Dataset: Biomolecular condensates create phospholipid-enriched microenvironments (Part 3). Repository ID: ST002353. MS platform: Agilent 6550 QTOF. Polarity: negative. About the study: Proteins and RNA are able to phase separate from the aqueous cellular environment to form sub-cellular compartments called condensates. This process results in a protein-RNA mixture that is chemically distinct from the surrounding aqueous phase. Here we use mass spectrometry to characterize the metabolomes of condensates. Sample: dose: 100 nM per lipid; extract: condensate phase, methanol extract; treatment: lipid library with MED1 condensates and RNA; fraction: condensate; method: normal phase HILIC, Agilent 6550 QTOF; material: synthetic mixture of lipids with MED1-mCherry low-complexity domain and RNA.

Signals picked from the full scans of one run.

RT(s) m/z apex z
1550 266.018 2.9e4 -
1550 269.009 6.1e3 -
1550 463.181 5.1e3 -
1550 271.029 4.2e3 -
1550 225.081 4.0e3 -
1551 265.026 1.2e4 -
1551 226.995 9.4e3 -
1551 224.007 6.5e3 -
1551 172.029 6.1e3 -
1551 352.031 4.0e3 -
1551 755.022 3.1e3 -
1552 233.043 2.3e4 -
1552 236.062 1.4e4 -
1552 191.035 1.1e4 -
1552 236.041 1.1e4 -
1552 238.037 1.0e4 -
1552 235.041 9.8e3 -
1552 657.127 7.3e3 -
1552 643.111 6.1e3 -
1552 202.998 4.0e3 -
1553 235.023 1.3e4 -
1553 162.043 8.2e3 -
1553 277.049 6.1e3 -
1553 695.082 6.1e3 -
1554 164.041 1.3e4 -
1554 295.181 6.7e3 -
1554 192.991 6.6e3 -
1554 347.164 6.4e3 -
1554 463.014 4.5e3 -
1554 681.067 4.1e3 -
1554 107.017 3.8e3 -
1554 106.022 3.4e3 -
1555 260.045 3.0e4 -
1555 267.087 7.5e3 -
1555 355.163 3.4e3 -
1556 440.993 4.2e3 -
1557 42.002 1.7e4 -
1557 388.979 7.4e3 -
1557 485.199 3.7e3 -
1558 103.024 1.9e4 -
1558 145.043 1.0e4 -
1558 107.019 5.6e3 -
1558 397.186 4.9e3 -
1558 177.055 4.4e3 -
1558 280.199 3.4e3 -
1559 325.196 8.4e3 -
1559 436.979 8.2e3 -
1559 282.106 5.1e3 -
1559 221.154 4.1e3 -
1559 770.994 3.9e3 -
1559 426.985 3.3e3 -
1560 369.192 1.9e4 1
1560 325.166 1.4e4 -
1560 339.181 1.2e4 -
1560 151.076 1.2e4 -
1560 283.118 9.2e3 -
1560 213.113 8.8e3 -
1560 168.030 8.2e3 -
1560 341.195 8.0e3 -
1560 299.149 7.5e3 -
1560 270.142 7.3e3 -
1560 166.062 6.6e3 -
1560 353.193 6.2e3 -
1560 267.158 5.4e3 -
1560 355.173 5.2e3 -
1560 279.126 4.3e3 -
1560 169.086 4.2e3 -
1560 284.158 4.0e3 -
1560 416.023 4.0e3 -
1560 177.092 4.0e3 -
1560 92.996 3.9e3 -
1560 486.956 3.9e3 -
1560 981.018 3.7e3 -
1560 191.107 3.7e3 -
1560 438.980 3.4e3 -
1561 381.011 3.3e4 -
1561 352.945 3.0e4 -
1561 254.969 2.6e4 -
1561 404.951 2.3e4 -
1561 229.012 2.2e4 -
1561 219.102 2.2e4 1
1561 252.133 1.9e4 -
1561 142.976 1.9e4 -
1561 237.148 1.8e4 -
1561 407.149 1.7e4 -
1561 655.420 1.7e4 1
1561 179.071 1.6e4 -
1561 228.135 1.5e4 -
1561 281.156 1.5e4 -
1561 167.071 1.4e4 -
1561 395.243 1.4e4 -
1561 283.059 1.4e4 -
1561 265.180 1.4e4 -
1561 235.097 1.4e4 -
1561 277.145 1.3e4 -
1561 418.031 1.2e4 -
1561 478.988 1.2e4 -
1561 367.177 1.2e4 -
1561 145.098 1.2e4 -
1561 263.164 1.2e4 -
1561 254.147 1.2e4 -
1561 502.927 1.1e4 -
1561 235.133 1.1e4 -
1561 209.082 1.1e4 -
1561 347.129 9.6e3 -
1561 368.215 9.2e3 -
1561 271.032 9.0e3 -
1561 225.078 8.9e3 -
1561 345.054 8.8e3 -
1561 249.113 8.8e3 -
1561 351.180 8.8e3 -
1561 238.996 8.1e3 -
1561 576.966 8.1e3 -
1561 236.104 7.9e3 -
1561 226.146 7.5e3 -
1561 266.149 7.3e3 -
1561 285.170 7.2e3 -
1561 421.164 6.7e3 -
1561 138.020 6.5e3 -
1561 266.111 6.5e3 -
1561 327.180 6.5e3 -
1561 267.122 6.4e3 -
1561 434.948 6.3e3 -
1561 313.165 6.2e3 -
1561 383.012 6.1e3 -
1561 101.024 5.9e3 -
1561 213.076 5.8e3 -
1561 165.092 5.7e3 -
1561 280.161 5.1e3 -
1561 214.050 4.8e3 -
1561 321.115 4.5e3 -
1561 208.110 4.2e3 -
1561 128.998 4.1e3 -
1561 308.158 4.0e3 -
1562 197.081 1.2e4 -
1562 297.170 1.1e4 -
1562 155.071 1.0e4 -
1562 711.056 8.2e3 -
1562 295.181 7.8e3 -
1562 749.013 7.2e3 -
1562 786.970 5.6e3 -
1562 734.999 5.5e3 -
1562 221.081 3.6e3 -
1563 399.200 1.7e4 -
1563 429.211 1.5e4 -
1563 416.199 1.4e4 -
1563 673.100 1.4e4 -
1563 383.206 1.1e4 -
1563 115.040 1.1e4 -
1563 345.151 1.0e4 -
1563 347.167 1.0e4 -
1563 187.096 9.3e3 -
1563 428.214 8.0e3 -
1563 697.042 7.6e3 -
1563 173.081 7.4e3 -
1563 255.124 7.2e3 -
1563 398.202 6.7e3 -
1563 408.991 5.8e3 -
1564 351.021 2.0e4 -
1564 659.085 1.8e4 -
1564 649.159 8.0e3 -
1564 203.034 7.9e3 -
1564 681.067 6.1e3 -
1564 304.116 5.4e3 -
1564 207.046 4.9e3 -
1565 179.016 8.6e3 -
1565 376.987 6.6e3 -
1565 255.194 5.4e3 -
1566 635.144 2.8e4 1
1566 192.034 2.5e4 -
1566 365.034 1.1e4 -
1566 973.157 1.0e4 -
1566 987.173 7.6e3 -
1566 259.002 6.6e3 -
1566 168.012 5.6e3 -
1566 169.050 5.2e3 -
1567 163.040 1.2e4 -
1567 341.009 1.2e4 -
1567 351.045 1.1e4 -
1567 147.030 9.4e3 -
1567 343.004 7.2e3 -
1567 259.111 6.7e3 -
1567 283.264 5.3e3 -
1568 332.041 1.0e4 -
1568 644.114 6.8e3 -
1569 280.042 7.2e3 -
1569 34.968 6.9e3 -
1569 308.107 6.0e3 -
1569 147.066 5.3e3 -
1569 312.019 5.1e3 -
1570 172.030 6.1e3 -
1571 1035.992 1.3e4 -
1571 674.040 6.6e3 -
1571 152.020 5.8e3 -
1571 253.998 5.7e3 -
1572 657.126 1.7e4 -
1572 247.038 6.9e3 -
1573 309.035 1.2e4 -
1573 115.076 1.1e4 -
1573 154.063 1.0e4 -
1573 165.020 1.0e4 -
1573 276.168 9.3e3 -
1573 971.199 9.1e3 -
1573 623.130 7.4e3 -
1573 348.056 7.2e3 -
1574 643.111 2.6e4 -
1574 328.084 8.2e3 -
1574 951.175 7.7e3 -
1574 251.013 6.2e3 -
1576 192.030 2.5e4 -
1576 205.025 8.5e3 -
1577 188.025 1.3e4 -
1577 132.036 1.1e4 -
1577 259.079 8.3e3 -
1577 249.035 7.5e3 -
1577 201.025 7.1e3 -
1577 169.014 7.0e3 -
1577 949.216 6.8e3 -
1577 351.117 6.0e3 -
1578 444.109 6.7e3 -
1579 192.015 1.6e4 -
1579 281.039 7.8e3 -
1579 143.035 7.3e3 -
1579 167.016 7.1e3 -
1579 269.004 5.9e3 -
1580 100.012 7.7e3 -
1580 213.149 6.4e3 -
1580 333.037 6.1e3 -
1582 407.090 7.2e3 -
1582 204.033 6.5e3 -
1583 349.057 1.5e4 -
1583 957.183 1.5e4 -
1583 340.010 1.4e4 -
1583 288.034 1.1e4 -
1583 103.039 7.7e3 -
1583 212.137 7.0e3 -
1584 223.012 8.8e3 -
1584 295.011 8.5e3 -
1584 281.043 7.4e3 -
1585 145.038 1.8e4 -
1585 231.049 1.1e4 -
1585 289.219 9.3e3 -
1585 231.140 9.0e3 -
1587 622.132 1.4e4 -
1587 287.035 8.4e3 -
1588 161.020 7.3e3 -
1589 208.996 1.0e4 -
1589 208.032 8.7e3 -
1589 205.021 8.5e3 -
1589 445.106 8.5e3 -
1589 358.996 6.9e3 -
1590 259.003 8.0e3 -
1591 192.034 2.4e4 -
1592 328.084 8.4e3 -
1593 193.011 2.0e4 -
1593 465.112 8.2e3 -
1593 230.988 7.9e3 -
1594 103.023 1.6e4 -
1595 227.093 9.3e3 -
1595 248.040 8.6e3 -
1596 145.014 1.0e4 -
1597 192.016 1.7e4 -
1597 355.026 9.3e3 -
1597 254.995 7.4e3 -
1600 367.177 7.0e3 -
1600 407.090 6.8e3 -
1601 159.939 1.3e4 -
1601 176.999 1.0e4 -
1601 289.031 9.1e3 -
1602 335.045 1.2e4 -
1602 347.003 8.1e3 -
1603 192.031 2.4e4 -
1603 204.033 7.7e3 -
1603 211.098 7.6e3 -
1604 222.020 8.5e3 -
1604 100.012 8.0e3 -
1605 445.106 8.3e3 -
1605 162.043 8.2e3 -
1606 633.186 1.2e4 -
1607 196.026 1.0e4 -
1607 431.091 7.6e3 -
1608 185.155 1.3e4 -
1608 249.185 1.0e4 -
1608 936.204 8.3e3 -
1608 113.989 8.2e3 -
1608 295.181 8.1e3 -
1609 641.152 1.6e4 -
1609 192.016 1.5e4 -
1609 351.038 9.1e3 -
1610 179.015 8.5e3 -
1612 303.054 1.4e4 -
1613 464.116 8.7e3 -
1614 354.031 1.1e4 -
1614 316.044 7.4e3 -
1615 231.139 8.7e3 -
1616 176.999 1.1e4 -
1616 205.022 9.8e3 -
1616 339.181 9.2e3 -
1618 192.033 2.5e4 -
1618 55.018 8.7e3 -
1618 289.031 8.3e3 -
1621 308.999 1.0e4 -
1622 132.014 1.1e4 -
1624 420.109 9.2e3 -
1626 187.096 8.4e3 -
1627 421.105 9.3e3 -
1627 407.090 8.6e3 -
1628 204.943 1.3e4 -
1629 193.010 1.8e4 -
1629 223.013 8.6e3 -
1630 275.057 1.0e4 -
1630 154.063 9.4e3 -
1631 196.026 8.7e3 -
1632 406.095 9.5e3 -
1632 972.139 9.1e3 -
1633 130.994 1.8e4 -
1633 192.015 1.6e4 -
1633 187.063 9.5e3 -
1633 347.003 8.9e3 -
1633 205.025 8.5e3 -
1634 197.023 1.0e4 -
1636 142.994 9.7e3 -
1638 192.030 2.2e4 -
1638 235.161 1.2e4 -
1638 369.192 9.5e3 -
1638 431.090 8.8e3 -
1639 207.010 1.1e4 -
1639 151.077 9.7e3 -
1640 350.052 1.4e4 -
1642 132.037 9.4e3 -
1642 406.094 9.1e3 -
1643 279.160 9.8e3 -
1646 155.071 1.0e4 -
1647 331.042 9.1e3 -
1649 192.034 2.3e4 -
1650 303.055 1.3e4 -
1650 209.154 1.2e4 -
1650 463.116 9.2e3 -
1653 115.076 1.0e4 -
1654 192.015 1.6e4 -
1657 257.139 1.3e4 -
1657 326.992 1.1e4 -
1658 275.056 1.0e4 -
1658 212.981 9.8e3 -
1660 289.252 1.2e4 -
1660 153.014 1.1e4 -
1662 266.019 1.0e4 -
1663 193.010 1.7e4 -
1666 295.156 1.3e4 -
1667 289.247 1.2e4 -
1672 209.154 1.1e4 -
1676 289.252 1.2e4 -
1677 256.236 1.1e4 -
1681 192.016 1.6e4 -
1683 289.256 1.2e4 -
1683 235.161 1.1e4 -
1683 295.156 1.1e4 -
1687 294.984 1.1e4 -
1688 256.236 1.2e4 -
1689 373.009 1.1e4 -
1691 1035.992 1.1e4 -
1691 141.092 1.1e4 -
1692 153.015 1.3e4 -
1698 295.155 1.2e4 -
1699 193.010 1.9e4 -
1701 265.180 1.1e4 -
1704 192.034 2.4e4 -
1707 42.002 1.1e4 -
1711 120.035 1.3e4 -
1711 188.025 1.2e4 -
1712 193.010 1.8e4 -
1712 349.056 1.2e4 -
1718 257.139 1.2e4 -
1720 159.939 1.1e4 -
1722 192.016 1.6e4 -
1722 157.089 1.1e4 -
1724 373.009 1.1e4 -
1726 289.245 1.5e4 -
1728 429.211 1.2e4 -
